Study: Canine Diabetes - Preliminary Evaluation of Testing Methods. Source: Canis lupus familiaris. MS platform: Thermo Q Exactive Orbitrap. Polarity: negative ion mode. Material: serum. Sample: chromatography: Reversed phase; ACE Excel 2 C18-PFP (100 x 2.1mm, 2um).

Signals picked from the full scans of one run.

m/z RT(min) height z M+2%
89.0096 0.47 1.8e5 - -
89.0751 0.48 1.1e5 - -
88.8989 0.48 9.1e4 - -
88.9011 0.49 9.8e4 - -
96.9693 0.49 4.1e5 - -
92.0067 0.50 1.5e5 - -
133.0143 0.51 1.4e5 - -
100.9879 0.51 1.0e5 - -
118.9986 0.55 5.8e5 - -
87.0085 0.55 3.0e5 1 -
134.9940 0.55 1.7e5 - -
100.9879 0.55 9.9e4 - -
322.8979 0.56 2.4e5 - -
188.9129 0.57 3.9e5 - -
232.9028 0.57 3.8e5 - -
204.9795 0.57 1.0e5 - -
148.9671 0.57 9.5e4 - -
197.8080 0.57 2.6e5 - -
195.8109 0.57 2.1e5 - -
199.8050 0.57 1.2e5 - -
132.9950 0.57 7.1e4 - -
232.9744 0.57 1.3e5 - -
298.9167 0.58 2.7e5 - -
100.9879 0.58 1.1e5 - -
93.0076 0.59 8.2e4 - -
176.9620 0.59 4.1e5 1 -
206.9726 0.59 4.0e5 1 -
205.8396 0.59 7.4e4 - -
230.9366 0.60 8.3e4 - -
218.9458 0.60 5.8e5 1 -
262.9356 0.60 4.6e5 1 2
146.9612 0.60 3.6e5 - -
290.9481 0.60 3.0e5 1 14
222.9357 0.60 1.4e5 - -
216.9300 0.60 1.3e5 - -
150.9628 0.60 1.0e5 - -
148.9495 0.60 8.5e4 - -
100.9880 0.60 8.3e4 - -
130.9836 0.60 8.1e4 - -
168.8362 0.60 4.9e5 - -
172.9405 0.60 2.7e5 1 -
174.8284 0.60 2.3e5 - -
256.9551 0.60 1.7e5 1 -
89.0238 0.60 1.4e5 - -
89.0752 0.60 8.3e4 - -
304.9141 0.60 7.8e4 - -
418.9030 0.61 1.9e5 - -
204.9569 0.61 1.3e5 - -
150.9829 0.61 3.1e5 - -
132.8679 0.61 1.5e5 - -
134.8654 0.61 1.5e5 - -
148.9546 0.61 9.9e4 - -
284.9175 0.61 8.5e4 - -
228.9600 0.62 5.9e5 1 -
242.9434 0.62 5.6e5 1 -
310.9314 0.62 3.2e5 - -
146.9467 0.62 3.2e5 - -
240.9280 0.62 2.9e5 - -
164.9569 0.62 1.5e5 - -
236.9161 0.62 1.5e5 - -
148.9437 0.62 1.1e5 - -
222.9471 0.62 1.0e5 - -
84.9903 0.62 6.5e5 - -
268.9527 0.62 5.7e5 1 -
128.9805 0.62 3.0e5 - -
378.9182 0.62 2.8e5 - -
308.9155 0.62 2.3e5 - -
304.9035 0.62 1.9e5 - -
340.9369 0.62 1.6e5 - -
514.8951 0.62 1.6e5 - -
294.9534 0.62 1.5e5 1 20
123.9021 0.62 1.2e5 - -
172.9704 0.62 1.0e5 - -
184.9702 0.62 1.0e5 - -
358.9476 0.62 8.7e4 - -
244.9286 0.62 8.6e4 - -
125.8999 0.62 8.6e4 - -
127.0150 0.62 7.9e4 - -
211.9811 0.62 7.2e4 - -
536.8954 0.62 6.5e5 1 -
358.9224 0.62 6.0e5 1 10
334.9246 0.62 5.3e5 - -
380.9043 0.62 5.3e5 1 -
446.9036 0.62 4.9e5 1 -
402.9115 0.62 3.0e5 - -
178.9573 0.62 2.1e5 - -
292.9510 0.62 1.9e5 - -
362.9407 0.62 1.7e5 1 -
336.9414 0.62 1.2e5 - -
380.9291 0.62 1.0e5 - -
512.8794 0.62 9.9e4 - -
155.9915 0.62 8.8e4 - -
394.8905 0.62 8.2e4 - -
199.9813 0.62 7.2e4 - -
648.8750 0.63 6.4e5 1 11
448.8912 0.63 4.6e5 1 -
516.8783 0.63 3.7e5 1 -
584.8661 0.63 3.4e5 1 -
652.8543 0.63 3.1e5 1 -
446.8756 0.63 2.8e5 1 -
114.9361 0.63 2.6e5 - -
856.8198 0.63 1.8e5 1 -
378.8885 0.63 1.4e5 - -
490.8657 0.63 1.4e5 - -
582.8466 0.63 1.3e5 - -
116.9344 0.63 1.2e5 - -
718.8317 0.63 1.1e5 - -
760.8537 0.63 1.1e5 - -
786.8148 0.63 9.9e4 - -
650.8350 0.63 9.2e4 - -
552.8893 0.63 8.5e4 1 -
445.8686 0.63 8.5e4 - -
654.8695 0.63 6.1e5 1 -
720.8423 0.63 2.6e5 1 -
788.8308 0.63 2.0e5 1 -
514.8619 0.63 1.7e5 1 -
688.8643 0.63 1.3e5 - -
620.8765 0.63 1.3e5 - -
619.8685 0.63 1.1e5 - -
924.8084 0.63 1.1e5 1 -
687.8566 0.63 1.1e5 - -
140.9807 0.63 9.4e4 - -
714.8439 0.63 9.1e4 - -
854.8090 0.63 7.9e4 - -
551.8804 0.63 7.6e4 - -
823.8372 0.63 7.4e4 - -
722.8571 0.63 5.4e5 1 -
858.8329 0.63 3.7e5 1 -
757.8593 0.63 2.9e5 - -
825.8466 0.63 2.0e5 - -
621.8839 0.63 1.6e5 - -
756.8523 0.63 1.3e5 - -
893.8347 0.63 1.3e5 - -
824.8385 0.63 1.3e5 - -
961.8217 0.63 1.1e5 - -
994.8078 0.63 9.5e4 1 -
670.8515 0.63 7.8e4 - -
926.8202 0.64 2.7e5 1 -
895.3437 0.64 1.7e5 - -
759.8706 0.64 1.3e5 - -
755.8495 0.64 1.0e5 - -
692.8383 0.64 8.7e4 - -
792.3552 0.64 8.2e4 - -
686.8503 0.64 7.7e4 - -
892.8213 0.64 7.1e4 - -
790.8449 0.64 4.7e5 1 -
996.8234 0.64 3.1e5 - -
929.3359 0.64 1.9e5 2 -
691.3809 0.64 1.9e5 2 -
970.8174 0.64 1.3e5 - -
963.3293 0.64 1.3e5 - -
758.3607 0.64 1.1e5 - -
826.3480 0.64 8.2e4 - -
690.3729 0.64 7.4e4 - -
974.1597 0.64 7.2e4 - -
894.8422 0.64 5.6e5 1 -
962.8296 0.64 3.6e5 - -
725.3745 0.64 2.7e5 - -
689.8715 0.64 2.4e5 - -
657.3867 0.64 1.4e5 - -
944.8091 0.64 1.0e5 - -
602.8456 0.64 9.7e4 - -
740.8466 0.65 2.9e5 1 17
793.3623 0.65 2.8e5 2 -
759.3691 0.65 2.7e5 - -
766.8542 0.65 2.6e5 1 -
827.3561 0.65 2.6e5 1 -
800.8483 0.65 2.4e5 - -
622.8914 0.65 2.4e5 - -
861.3500 0.65 2.3e5 2 -
902.8287 0.65 1.8e5 - -
698.8676 0.65 1.7e5 - -
936.8231 0.65 1.4e5 1 -
801.3483 0.65 8.0e4 - -
400.9094 0.65 5.4e5 - -
332.9219 0.65 5.4e5 - -
604.8719 0.65 5.1e5 - -
672.8597 0.65 3.7e5 - -
761.8446 0.65 3.1e5 1 -
659.8624 0.65 2.4e5 - -
732.8620 0.65 2.4e5 - -
808.8348 0.65 2.4e5 - -
868.8351 0.65 2.3e5 - -
834.8414 0.65 2.1e5 - -
897.8199 0.65 1.9e5 - -
931.8134 0.65 1.7e5 - -
876.8238 0.65 1.5e5 1 -
625.8699 0.65 1.3e5 - -
388.8759 0.65 1.1e5 - -
456.8634 0.65 1.1e5 - -
208.9376 0.65 1.0e5 - -
814.7896 0.65 8.8e4 - -
830.3350 0.65 8.2e4 2 -
524.8511 0.65 7.7e4 - -
662.8410 0.65 6.0e5 - -
730.8289 0.65 5.6e5 - -
866.8038 0.65 5.5e5 1 -
798.8167 0.65 4.9e5 - -
934.7917 0.65 4.4e5 - -
264.9343 0.65 4.0e5 1 -
